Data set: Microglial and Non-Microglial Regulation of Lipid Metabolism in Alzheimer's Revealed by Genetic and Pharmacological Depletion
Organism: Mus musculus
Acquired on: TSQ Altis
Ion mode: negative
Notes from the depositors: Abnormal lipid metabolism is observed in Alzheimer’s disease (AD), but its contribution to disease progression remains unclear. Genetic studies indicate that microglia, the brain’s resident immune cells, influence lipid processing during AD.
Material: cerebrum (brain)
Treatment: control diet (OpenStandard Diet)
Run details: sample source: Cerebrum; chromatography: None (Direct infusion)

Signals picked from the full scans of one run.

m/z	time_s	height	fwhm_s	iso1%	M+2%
799.4	2	1.2e4	5	-	-
904.4	2	4.7e3	3	-	-
853.7	2	8.3e3	5	-	-
739.1	2	6.3e3	6	-	-
909.6	3	1.2e4	3	-	-
862.6	3	1.1e4	3	-	-
603.8	3	7.2e3	8	-	-
636.0	3	6.9e3	5	-	-
974.8	3	6.8e3	2	-	-
604.9	3	5.9e3	10	-	-
939.6	3	5.6e3	6	-	-
996.3	3	3.5e3	3	-	-
717.0	4	1.3e4	3	-	-
961.4	4	1.2e4	6	-	-
772.1	4	1.1e4	7	-	-
725.4	4	1.1e4	5	-	-
724.4	4	9.4e3	5	-	-
690.2	4	8.0e3	4	-	-
700.8	4	7.6e3	4	-	-
644.8	4	7.4e3	3	-	-
675.5	4	6.9e3	4	-	-
899.8	4	6.4e3	11	-	-
910.3	4	3.7e3	6	-	-
937.2	5	1.6e4	4	-	-
848.6	5	1.6e4	6	75	-
880.7	5	1.3e4	3	-	-
838.4	5	1.3e4	4	-	-
659.7	5	1.2e4	4	-	-
969.8	5	1.1e4	6	-	-
993.3	5	1.0e4	6	-	-
793.7	5	1.0e4	4	-	-
913.2	5	8.9e3	6	-	-
978.7	5	7.7e3	4	63	-
896.1	5	7.7e3	6	-	-
905.8	5	6.1e3	6	-	-
875.3	5	5.0e3	4	-	-
791.9	6	1.6e4	7	-	-
972.8	6	1.4e4	3	-	-
936.6	6	1.4e4	6	-	-
931.9	6	1.1e4	5	-	-
627.3	6	9.7e3	2	-	-
976.7	6	9.5e3	6	-	-
846.5	6	9.4e3	6	-	-
698.3	6	8.9e3	4	-	-
913.6	6	8.8e3	6	-	-
779.6	6	7.9e3	4	-	-
922.0	6	7.7e3	3	-	-
909.7	6	1.4e4	4	-	-
859.3	6	1.3e4	7	-	-
798.1	6	1.2e4	6	-	-
781.8	6	1.1e4	6	-	-
908.7	6	1.1e4	4	-	-
849.9	6	9.7e3	9	-	-
730.2	6	8.9e3	6	-	-
648.4	6	8.7e3	6	-	-
919.2	6	8.2e3	6	-	-
749.8	6	7.6e3	5	-	-
680.5	6	7.5e3	6	-	-
804.0	6	5.3e3	10	-	-
968.4	6	5.3e3	4	-	-
993.9	6	5.2e3	6	-	-
890.2	7	1.6e4	8	-	-
933.6	7	1.4e4	7	-	-
776.2	7	1.2e4	6	-	-
873.1	7	1.1e4	6	-	-
644.2	7	1.1e4	7	-	-
664.7	7	1.0e4	9	-	-
879.8	7	9.5e3	4	-	-
946.7	7	9.4e3	6	-	-
965.6	7	9.2e3	3	-	-
713.6	7	9.0e3	7	-	-
671.0	7	8.8e3	8	-	-
819.0	7	8.4e3	5	-	-
777.8	7	8.0e3	6	-	-
760.0	7	7.6e3	7	-	-
994.8	7	7.3e3	9	-	-
825.6	7	6.5e3	5	-	-
914.3	7	5.7e3	7	-	-
625.8	7	4.9e3	5	-	-
659.2	8	2.8e4	4	-	-
674.3	8	2.2e4	5	62	-
620.4	8	2.1e4	6	-	-
731.5	8	2.1e4	6	72	-
621.2	8	1.7e4	5	-	-
991.5	8	1.6e4	4	38	-
959.7	8	1.5e4	6	-	-
746.7	8	1.5e4	4	-	-
755.5	8	1.4e4	5	-	-
669.6	8	1.4e4	5	-	-
924.6	8	1.4e4	3	-	-
721.6	8	1.2e4	5	-	-
623.0	8	1.0e4	4	-	-
940.3	8	9.6e3	6	-	-
706.7	8	9.5e3	6	-	-
998.4	8	9.5e3	3	-	-
949.1	8	9.5e3	7	-	-
701.4	8	9.0e3	6	-	-
691.1	8	8.9e3	11	-	-
947.3	8	8.6e3	6	-	-
663.3	8	8.6e3	6	-	-
607.4	8	8.1e3	7	55	-
639.7	8	8.0e3	6	-	-
665.8	8	7.5e3	13	-	-
705.9	8	7.5e3	5	-	-
628.2	8	7.0e3	5	-	-
616.3	8	6.3e3	6	-	-
917.3	8	6.3e3	4	-	-
638.5	8	5.3e3	6	-	-
945.9	8	5.2e3	4	-	-
858.4	9	3.7e4	6	-	-
709.3	9	1.8e4	10	-	-
684.5	9	1.7e4	6	-	-
786.8	9	1.6e4	4	-	-
874.3	9	1.5e4	5	-	-
831.3	9	1.3e4	4	-	-
683.6	9	1.2e4	8	-	-
821.9	9	1.2e4	7	-	-
892.1	9	1.1e4	7	-	-
920.6	9	1.1e4	12	-	-
868.1	9	1.0e4	4	-	-
647.1	9	9.8e3	3	-	-
666.8	9	9.3e3	2	-	-
764.9	9	8.7e3	6	-	-
861.8	9	8.6e3	4	-	-
975.8	9	8.0e3	6	-	-
967.7	9	6.4e3	11	-	-
617.6	9	5.9e3	4	-	-
653.7	9	5.5e3	5	-	-
894.6	10	1.9e4	8	-	-
961.4	10	1.7e4	2	-	-
722.8	10	1.5e4	15	-	-
635.0	10	1.2e4	6	-	-
907.5	10	1.2e4	7	-	-
972.9	10	1.0e4	5	-	-
712.8	10	9.6e3	6	-	-
963.7	10	8.7e3	5	-	-
864.4	10	8.7e3	11	-	-
641.9	10	8.6e3	11	-	-
624.4	10	5.5e3	4	-	-
810.2	10	1.9e4	3	-	-
801.1	10	1.6e4	2	-	-
950.5	10	1.4e4	5	-	-
887.0	10	1.4e4	5	-	-
711.3	10	1.1e4	3	62	-
719.9	10	1.1e4	6	-	-
981.3	10	1.1e4	10	65	-
960.8	10	1.1e4	6	-	-
997.8	10	9.5e3	6	-	-
977.9	10	7.9e3	11	-	-
912.2	10	5.7e3	8	-	-
897.0	11	1.9e4	5	-	-
849.1	11	1.8e4	5	75	-
710.0	11	1.7e4	9	-	-
655.9	11	1.6e4	5	-	-
843.1	11	1.5e4	13	74	-
995.7	11	1.2e4	3	-	-
674.7	11	1.2e4	5	-	-
874.7	11	1.1e4	7	-	-
941.4	11	1.0e4	8	-	-
714.1	11	8.9e3	7	-	-
974.9	11	8.3e3	3	-	-
699.2	11	8.2e3	9	-	-
636.4	11	7.7e3	4	-	-
736.4	11	7.5e3	8	-	-
681.0	11	6.6e3	6	-	-
731.0	12	2.4e4	2	-	-
905.3	12	1.5e4	8	-	-
688.3	12	1.3e4	4	-	-
698.8	12	1.2e4	7	-	-
900.6	12	1.2e4	4	-	-
920.1	12	1.1e4	10	82	-
667.2	12	1.0e4	8	-	-
777.2	12	9.4e3	7	-	-
641.0	12	9.0e3	6	-	-
812.9	12	8.6e3	4	-	-
660.7	12	8.6e3	2	-	-
881.3	13	2.0e4	3	-	-
852.2	13	1.8e4	6	-	-
973.5	13	1.6e4	4	-	-
847.8	13	1.5e4	6	-	-
792.5	13	1.5e4	4	-	-
892.8	13	1.5e4	9	-	-
872.8	13	1.3e4	4	-	-
787.4	13	1.3e4	7	-	-
915.1	13	1.3e4	5	-	-
789.5	13	1.3e4	6	-	-
902.5	13	1.3e4	10	-	-
958.4	13	1.3e4	6	-	-
869.2	13	1.3e4	11	-	-
794.4	13	1.2e4	10	-	-
985.2	13	1.2e4	8	-	-
762.9	13	1.1e4	6	52	-
683.1	13	1.0e4	6	-	-
724.4	13	9.4e3	5	-	-
702.6	13	9.2e3	4	-	-
607.0	13	9.1e3	14	-	-
743.2	13	8.8e3	6	-	-
609.2	13	8.7e3	5	-	-
741.2	13	7.8e3	7	-	-
633.6	13	7.6e3	4	-	-
676.1	13	7.2e3	6	-	-
664.1	13	7.2e3	10	-	-
716.4	13	6.2e3	4	-	-
626.0	13	5.5e3	5	-	-
634.2	13	4.1e3	4	-	-
725.8	13	4.0e3	8	-	-
840.6	14	2.0e4	5	-	-
858.9	14	1.7e4	8	76	-
876.8	14	1.6e4	3	-	-
846.5	14	1.6e4	3	-	-
710.8	14	1.5e4	8	-	-
935.2	14	1.4e4	4	-	-
785.4	14	1.2e4	5	-	-
883.2	14	1.2e4	7	-	-
671.1	14	1.1e4	7	-	-
807.5	14	1.1e4	5	-	-
897.6	14	9.9e3	4	-	-
824.5	14	9.8e3	9	-	-
863.5	14	9.4e3	10	-	-
997.4	14	7.9e3	5	-	-
999.7	14	7.1e3	4	-	-
892.1	14	1.6e4	6	-	-
950.5	14	1.3e4	6	-	-
990.4	14	1.2e4	8	-	-
924.6	14	1.2e4	6	75	-
999.1	14	1.1e4	3	-	-
795.3	14	1.1e4	6	-	-
993.4	14	1.1e4	3	-	-
695.1	14	1.0e4	4	-	-
697.3	14	9.1e3	6	-	-
647.9	14	8.9e3	6	-	-
753.0	14	8.9e3	7	-	-
739.4	14	8.4e3	6	-	-
947.8	14	6.9e3	6	-	-
849.6	15	2.0e4	4	-	-
909.3	15	1.3e4	6	-	-
948.8	15	1.0e4	11	-	-
650.0	15	9.4e3	4	-	-
689.3	15	9.1e3	9	-	-
632.1	15	7.6e3	9	-	-
781.9	15	6.4e3	4	-	-
693.2	16	1.8e4	5	-	-
927.9	16	1.6e4	10	-	-
803.2	16	1.6e4	3	-	-
760.8	16	1.6e4	2	-	-
918.8	16	1.5e4	5	-	-
891.2	16	1.5e4	6	-	-
879.8	16	1.2e4	4	-	-
830.0	16	1.1e4	6	-	-
783.0	16	1.0e4	5	-	-
772.2	16	8.5e3	9	-	-
963.6	16	6.6e3	6	-	-
895.6	17	1.6e4	4	-	-
906.5	17	1.5e4	7	-	-
809.1	17	1.5e4	10	-	-
857.4	17	1.2e4	6	-	-
779.4	17	1.1e4	3	-	-
663.5	17	1.1e4	6	-	-
945.4	17	8.4e3	3	-	-
873.4	18	1.1e4	8	-	-
657.2	18	5.9e3	4	-	-
711.7	18	9.6e3	6	-	-
641.2	18	8.5e3	3	-	-
688.8	18	8.0e3	4	-	-
755.3	19	1.2e4	4	-	-
757.2	19	1.1e4	6	-	-
924.2	19	1.0e4	8	-	-
872.5	20	2.9e4	4	-	-
970.8	20	2.6e4	9	56	-
839.2	20	2.5e4	3	-	-
918.8	20	2.2e4	10	-	-
876.9	20	2.2e4	6	-	-
996.7	20	2.1e4	7	-	-
760.1	20	2.1e4	6	-	-
922.2	20	2.0e4	4	-	-
913.4	20	1.8e4	6	-	-
941.1	20	1.4e4	7	-	-
989.8	20	1.2e4	4	-	-
983.7	20	1.1e4	5	-	-
901.7	21	2.8e4	12	-	-
639.7	21	2.7e4	3	-	-
823.6	21	2.4e4	3	-	-
800.4	21	2.2e4	7	-	-
988.3	21	2.0e4	5	-	-
867.3	21	1.9e4	6	-	-
737.2	21	1.7e4	3	-	-
822.9	21	1.7e4	11	-	-
966.6	21	1.6e4	11	-	-
876.2	21	1.5e4	5	-	-
683.8	22	3.1e4	8	-	-
950.4	22	2.8e4	7	-	-
942.6	22	2.5e4	6	59	-
696.3	22	2.4e4	4	-	-
932.3	22	2.3e4	7	-	-
820.3	22	2.2e4	4	-	-
626.4	22	2.0e4	9	-	-
894.4	22	1.8e4	4	-	-
899.6	22	1.7e4	6	-	-
962.7	22	1.5e4	11	-	-
606.1	22	1.4e4	6	-	-
929.1	22	1.3e4	7	-	-
934.3	22	1.1e4	7	-	-
637.4	22	3.4e4	13	-	-
846.6	22	3.4e4	6	-	-
674.3	22	3.1e4	14	-	-
643.7	22	2.8e4	7	-	-
633.1	22	2.7e4	2	-	-
648.3	22	2.5e4	15	61	-
914.4	22	2.4e4	8	-	-
651.5	22	2.3e4	8	-	-
628.4	22	2.1e4	9	-	-
988.9	22	2.0e4	13	-	-
944.1	22	1.9e4	5	-	-
879.4	22	1.8e4	6	-	-
986.2	22	1.8e4	4	-	-
968.5	22	1.8e4	6	-	-
958.3	22	1.8e4	8	-	-
917.6	22	1.6e4	11	-	-
925.9	22	1.5e4	5	-	-
743.4	23	4.2e4	6	-	-
974.8	23	3.0e4	10	-	-
646.6	23	2.9e4	7	-	-
631.2	23	2.3e4	3	-	-
680.6	23	2.1e4	9	-	-
664.7	23	2.1e4	16	-	-
955.4	23	2.0e4	10	-	-
803.7	23	1.9e4	7	-	-
964.0	23	1.9e4	12	-	-
939.2	23	1.6e4	6	-	-
937.7	23	1.4e4	7	-	-
839.7	24	4.4e4	8	-	-
868.6	24	4.2e4	6	70	-
657.5	24	3.4e4	6	-	-
703.4	24	2.9e4	6	-	-
919.6	24	2.8e4	6	-	-
960.7	24	2.6e4	6	-	-
734.5	24	2.5e4	8	-	-
690.3	24	2.5e4	8	-	-
959.6	24	2.3e4	14	-	-
896.5	24	2.2e4	18	-	-
923.3	24	2.2e4	11	-	-
931.8	24	2.2e4	9	-	-
995.4	24	1.9e4	5	-	-
614.5	24	1.8e4	9	-	-
824.7	25	6.1e4	11	-	-
866.6	25	4.8e4	8	-	-
661.3	25	3.4e4	4	-	-
848.0	25	3.2e4	6	-	-
997.4	25	3.0e4	7	-	-
817.5	25	2.9e4	9	-	-
880.3	25	2.9e4	14	-	-
943.2	25	2.8e4	8	-	-
612.6	25	2.5e4	6	-	-
977.4	25	2.3e4	6	-	-
667.1	25	2.3e4	9	-	-
853.6	25	2.2e4	6	-	-
983.1	25	2.2e4	6	-	-
670.3	25	2.1e4	6	-	-
893.3	25	2.0e4	7	-	-
976.4	25	2.0e4	13	-	-
717.4	26	4.2e4	9	-	-
904.6	26	3.5e4	5	-	-
850.8	26	3.3e4	5	-	-
679.9	26	2.7e4	5	-	-
896.8	26	2.3e4	6	-	-
926.5	26	2.2e4	10	90	-
894.7	26	2.0e4	6	-	-
911.3	26	1.9e4	13	-	-
985.6	26	1.8e4	7	-	-
669.8	26	1.8e4	6	-	-
620.9	26	1.7e4	6	-	-
969.2	26	1.4e4	14	-	-
655.5	26	4.1e4	14	-	-
801.7	26	3.4e4	6	-	-
879.2	26	3.2e4	6	-	-
954.2	26	3.1e4	6	-	-
620.4	26	2.6e4	11	-	-
855.6	26	2.6e4	10	-	-
908.4	26	2.5e4	6	-	-
654.5	26	2.4e4	7	-	-
854.9	26	2.3e4	10	-	-
676.0	26	2.1e4	7	-	-
815.7	26	2.0e4	6	-	-
670.6	26	1.6e4	10	-	-
785.6	27	3.8e4	11	-	-
691.0	27	3.3e4	11	-	-
697.5	27	3.1e4	10	-	-
899.3	27	2.6e4	7	45	-
704.5	27	2.5e4	14	-	-
956.6	27	1.9e4	10	-	-
980.3	27	1.9e4	10	-	-
965.3	27	1.8e4	7	-	-
882.5	28	4.1e4	7	-	-
668.4	28	2.9e4	17	-	-
963.6	28	2.9e4	7	-	-
731.9	28	2.9e4	13	-	-
948.5	28	2.4e4	15	-	-
902.5	28	2.4e4	10	-	-
973.8	28	2.3e4	6	-	-
930.2	28	1.5e4	8	-	-
